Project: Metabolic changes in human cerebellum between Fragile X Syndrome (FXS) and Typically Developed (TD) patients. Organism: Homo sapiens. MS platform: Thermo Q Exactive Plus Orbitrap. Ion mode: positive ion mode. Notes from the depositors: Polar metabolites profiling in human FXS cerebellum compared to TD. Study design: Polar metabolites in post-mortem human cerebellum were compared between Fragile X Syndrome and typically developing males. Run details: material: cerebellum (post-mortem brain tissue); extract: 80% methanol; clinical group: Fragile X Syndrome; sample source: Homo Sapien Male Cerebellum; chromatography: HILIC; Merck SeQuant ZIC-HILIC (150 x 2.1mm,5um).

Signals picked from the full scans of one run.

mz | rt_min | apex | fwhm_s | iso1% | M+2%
206.083 | 2.37 | 3.0e4 | 101 | - | -
75.094 | 2.37 | 2.5e4 | 22 | - | -
200.128 | 2.37 | 2.4e4 | 59 | - | -
225.123 | 2.37 | 2.3e4 | 34 | - | -
103.087 | 2.37 | 2.1e4 | 7 | - | -
253.164 | 2.40 | 9.6e4 | 6 | - | -
343.295 | 2.40 | 8.1e4 | 10 | - | -
313.176 | 2.40 | 7.8e4 | 13 | - | -
881.835 | 2.40 | 3.1e4 | 13 | - | -
810.753 | 2.40 | 2.8e4 | 12 | - | -
151.087 | 2.40 | 2.3e4 | 19 | - | -
283.175 | 2.42 | 6.5e4 | 6 | - | -
206.025 | 2.42 | 4.9e4 | 22 | - | -
853.803 | 2.42 | 3.7e4 | 13 | - | -
316.175 | 2.42 | 3.3e4 | 15 | - | -
79.042 | 2.42 | 3.1e4 | 167 | - | -
838.783 | 2.42 | 3.1e4 | 19 | - | -
152.107 | 2.42 | 2.5e4 | 25 | - | -
796.540 | 2.42 | 2.4e4 | 20 | - | -
437.345 | 2.42 | 2.2e4 | 16 | - | -
154.123 | 2.42 | 2.1e4 | 18 | - | -
256.175 | 2.45 | 8.7e4 | 7 | - | -
212.105 | 2.45 | 5.9e4 | 18 | - | -
134.081 | 2.45 | 3.5e4 | 47 | - | -
242.175 | 2.45 | 3.1e4 | 81 | - | -
184.170 | 2.45 | 2.9e4 | 25 | - | -
104.037 | 2.45 | 2.0e4 | 15 | - | -
186.112 | 2.47 | 9.3e4 | 15 | - | -
215.978 | 2.47 | 8.0e4 | 9 | - | -
231.170 | 2.47 | 6.8e4 | 7 | - | -
198.149 | 2.47 | 6.1e4 | 6 | - | -
548.540 | 2.47 | 5.9e4 | 7 | - | -
220.096 | 2.47 | 5.2e4 | 6 | - | -
216.159 | 2.47 | 4.7e4 | 6 | - | -
204.087 | 2.47 | 4.5e4 | 9 | - | -
73.026 | 2.47 | 4.0e4 | 6 | - | -
454.156 | 2.47 | 3.9e4 | 6 | - | -
174.149 | 2.47 | 3.9e4 | 13 | - | -
334.172 | 2.47 | 3.5e4 | 26 | - | -
140.107 | 2.47 | 3.3e4 | 51 | - | -
261.036 | 2.47 | 3.2e4 | 7 | - | -
150.027 | 2.47 | 2.9e4 | 291 | - | -
143.082 | 2.47 | 2.7e4 | 54 | - | -
144.065 | 2.47 | 2.4e4 | 15 | - | -
168.102 | 2.47 | 2.2e4 | 20 | - | -
82.066 | 2.47 | 2.2e4 | 23 | - | -
258.243 | 2.47 | 2.0e4 | 16 | - | -
933.508 | 2.49 | 8.8e4 | 7 | 125 | -
227.175 | 2.49 | 4.6e4 | 12 | - | -
185.128 | 2.49 | 3.9e4 | 10 | - | -
212.081 | 2.49 | 3.5e4 | 28 | - | -
121.029 | 2.49 | 3.4e4 | 9 | - | -
278.248 | 2.49 | 3.1e4 | 16 | - | -
728.602 | 2.49 | 2.6e4 | 13 | - | -
187.144 | 2.49 | 2.6e4 | 15 | - | -
246.134 | 2.49 | 2.3e4 | 12 | - | -
138.091 | 2.49 | 2.3e4 | 41 | - | -
155.107 | 2.49 | 2.3e4 | 15 | - | -
138.055 | 2.49 | 2.1e4 | 9 | - | -
187.122 | 2.49 | 1.7e4 | 13 | - | -
380.173 | 2.52 | 3.1e4 | 6 | - | -
122.077 | 2.52 | 3.0e4 | 133 | - | -
198.124 | 2.52 | 2.9e4 | 18 | - | -
227.139 | 2.52 | 1.7e4 | 12 | - | -
230.139 | 2.52 | 1.6e4 | 15 | - | -
300.195 | 2.54 | 4.9e4 | 19 | - | -
400.378 | 2.54 | 2.8e4 | 15 | - | -
121.040 | 2.54 | 2.6e4 | 41 | - | -
168.123 | 2.54 | 2.5e4 | 12 | - | -
231.111 | 2.54 | 2.3e4 | 40 | - | -
124.087 | 2.57 | 5.2e4 | 13 | - | -
88.073 | 2.57 | 3.9e4 | 13 | - | -
170.117 | 2.57 | 3.7e4 | 70 | - | -
223.119 | 2.57 | 3.5e4 | 18 | - | -
212.109 | 2.57 | 3.1e4 | 13 | - | -
166.086 | 2.57 | 2.7e4 | 89 | - | -
110.097 | 2.57 | 2.0e4 | 16 | - | -
288.013 | 2.57 | 1.8e4 | 18 | - | -
140.071 | 2.57 | 1.7e4 | 10 | - | -
128.071 | 2.59 | 3.0e4 | 20 | - | -
187.108 | 2.59 | 2.9e4 | 20 | - | -
142.142 | 2.59 | 2.6e4 | 119 | - | -
126.991 | 2.59 | 2.1e4 | 19 | - | -
182.009 | 2.59 | 2.1e4 | 51 | - | -
229.235 | 2.59 | 2.0e4 | 23 | - | -
186.196 | 2.62 | 2.6e4 | 126 | - | -
328.296 | 2.62 | 2.5e4 | 16 | - | -
392.287 | 2.62 | 2.5e4 | 60 | - | -
81.070 | 2.62 | 2.4e4 | 20 | - | -
423.182 | 2.62 | 2.3e4 | 23 | - | -
307.997 | 2.62 | 2.0e4 | 10 | - | -
140.082 | 2.62 | 1.8e4 | 18 | - | -
159.157 | 2.62 | 1.8e4 | 13 | - | -
133.063 | 2.62 | 1.7e4 | 16 | - | -
124.087 | 2.64 | 7.2e4 | 10 | - | -
112.018 | 2.64 | 3.6e4 | 51 | - | -
134.081 | 2.64 | 3.5e4 | 19 | - | -
252.048 | 2.64 | 2.9e4 | 61 | - | -
131.997 | 2.64 | 2.5e4 | 42 | - | -
137.046 | 2.64 | 2.1e4 | 15 | - | -
227.106 | 2.64 | 2.0e4 | 6 | - | -
88.080 | 2.64 | 1.8e4 | 15 | - | -
195.088 | 2.66 | 2.7e4 | 53 | - | -
126.103 | 2.66 | 2.5e4 | 42 | - | -
117.066 | 2.66 | 2.0e4 | 18 | - | -
240.142 | 2.66 | 1.9e4 | 12 | - | -
489.359 | 2.66 | 1.9e4 | 12 | - | -
640.587 | 2.66 | 1.7e4 | 16 | - | -
174.112 | 2.69 | 2.9e4 | 22 | - | -
556.441 | 2.69 | 2.9e4 | 38 | - | -
100.040 | 2.69 | 2.6e4 | 19 | - | -
216.123 | 2.69 | 2.5e4 | 69 | - | -
166.123 | 2.69 | 2.3e4 | 18 | - | -
208.133 | 2.69 | 2.3e4 | 37 | - | -
150.091 | 2.69 | 2.2e4 | 48 | - | -
116.144 | 2.69 | 2.0e4 | 10 | - | -
162.058 | 2.71 | 3.5e4 | 29 | - | -
91.095 | 2.71 | 2.8e4 | 98 | - | -
164.067 | 2.71 | 2.8e4 | 59 | - | -
156.077 | 2.71 | 2.1e4 | 29 | - | -
198.185 | 2.71 | 1.9e4 | 29 | - | -
113.112 | 2.74 | 4.2e4 | 34 | - | -
853.802 | 2.74 | 1.8e4 | 10 | - | -
201.975 | 2.74 | 1.8e4 | 13 | - | -
256.263 | 2.74 | 1.7e4 | 18 | - | -
667.641 | 2.76 | 1.8e4 | 13 | - | -
104.037 | 2.76 | 1.6e4 | 16 | - | -
185.184 | 2.76 | 1.5e4 | 10 | - | -
152.107 | 2.79 | 2.6e4 | 85 | - | -
173.165 | 2.81 | 2.2e4 | 47 | - | -
350.326 | 2.81 | 1.7e4 | 12 | - | -
153.139 | 2.84 | 3.4e4 | 67 | - | -
172.112 | 2.84 | 3.3e4 | 151 | - | -
119.126 | 2.84 | 2.6e4 | 35 | - | -
418.379 | 2.84 | 2.5e4 | 13 | - | -
164.136 | 2.84 | 1.9e4 | 19 | - | -
230.175 | 2.84 | 1.9e4 | 9 | - | -
300.202 | 2.84 | 1.8e4 | 26 | - | -
195.138 | 2.84 | 1.5e4 | 12 | - | -
124.087 | 2.86 | 4.3e4 | 10 | - | -
139.087 | 2.86 | 2.0e4 | 12 | - | -
422.384 | 2.86 | 2.0e4 | 18 | - | -
181.122 | 2.86 | 1.7e4 | 15 | - | -
156.102 | 2.88 | 2.8e4 | 54 | - | -
838.784 | 2.88 | 2.3e4 | 44 | - | -
123.080 | 2.88 | 1.8e4 | 18 | - | -
212.105 | 2.91 | 5.5e4 | 16 | - | -
639.611 | 2.91 | 2.3e4 | 31 | - | -
188.092 | 2.91 | 2.2e4 | 18 | - | -
155.047 | 2.91 | 2.1e4 | 6 | - | -
850.783 | 2.91 | 2.0e4 | 10 | - | -
236.073 | 2.91 | 2.0e4 | 35 | - | -
308.279 | 2.91 | 1.9e4 | 32 | - | -
140.082 | 2.91 | 1.8e4 | 7 | - | -
159.169 | 2.91 | 1.6e4 | 10 | - | -
163.123 | 2.91 | 1.3e4 | 15 | - | -
193.095 | 2.93 | 2.6e4 | 50 | - | -
141.091 | 2.93 | 1.8e4 | 9 | - | -
144.065 | 2.96 | 2.8e4 | 16 | - | -
134.081 | 2.96 | 2.7e4 | 16 | - | -
211.200 | 2.96 | 2.3e4 | 40 | - | -
532.409 | 2.96 | 2.0e4 | 9 | - | -
437.345 | 2.96 | 2.0e4 | 22 | - | -
184.169 | 2.96 | 1.9e4 | 18 | - | -
221.017 | 2.96 | 1.8e4 | 12 | - | -
145.170 | 2.96 | 1.8e4 | 16 | - | -
81.070 | 2.96 | 1.7e4 | 9 | - | -
353.120 | 2.96 | 1.6e4 | 15 | - | -
113.104 | 2.98 | 4.5e4 | 64 | - | -
258.170 | 2.98 | 2.7e4 | 25 | - | -
760.219 | 2.98 | 2.1e4 | 19 | - | -
388.254 | 2.98 | 1.9e4 | 26 | - | -
168.102 | 2.98 | 1.8e4 | 7 | - | -
84.045 | 2.98 | 1.8e4 | 16 | - | -
444.331 | 2.98 | 1.8e4 | 13 | - | -
153.091 | 2.98 | 1.7e4 | 9 | - | -
118.069 | 3.01 | 5.9e4 | 18 | - | -
88.073 | 3.01 | 4.4e4 | 37 | - | -
297.058 | 3.01 | 3.9e4 | 51 | - | -
262.088 | 3.01 | 3.7e4 | 16 | - | -
464.031 | 3.01 | 3.5e4 | 12 | - | -
124.086 | 3.01 | 3.3e4 | 18 | - | -
466.026 | 3.01 | 3.0e4 | 6 | - | -
165.102 | 3.01 | 1.6e4 | 16 | - | -
515.412 | 3.03 | 4.0e4 | 192 | - | -
296.044 | 3.03 | 3.4e4 | 16 | - | -
360.180 | 3.03 | 1.7e4 | 16 | - | -
144.065 | 3.06 | 4.0e4 | 13 | - | -
265.118 | 3.06 | 3.8e4 | 40 | - | -
204.069 | 3.06 | 2.4e4 | 25 | - | -
881.834 | 3.06 | 1.7e4 | 26 | - | -
171.142 | 3.08 | 2.3e4 | 19 | - | -
164.107 | 3.08 | 1.9e4 | 35 | - | -
122.097 | 3.10 | 2.7e4 | 138 | - | -
403.298 | 3.10 | 2.1e4 | 16 | - | -
796.737 | 3.10 | 2.0e4 | 31 | - | -
209.154 | 3.10 | 2.0e4 | 12 | - | -
565.566 | 3.10 | 2.0e4 | 19 | - | -
132.089 | 3.10 | 1.9e4 | 15 | - | -
138.055 | 3.10 | 1.7e4 | 13 | - | -
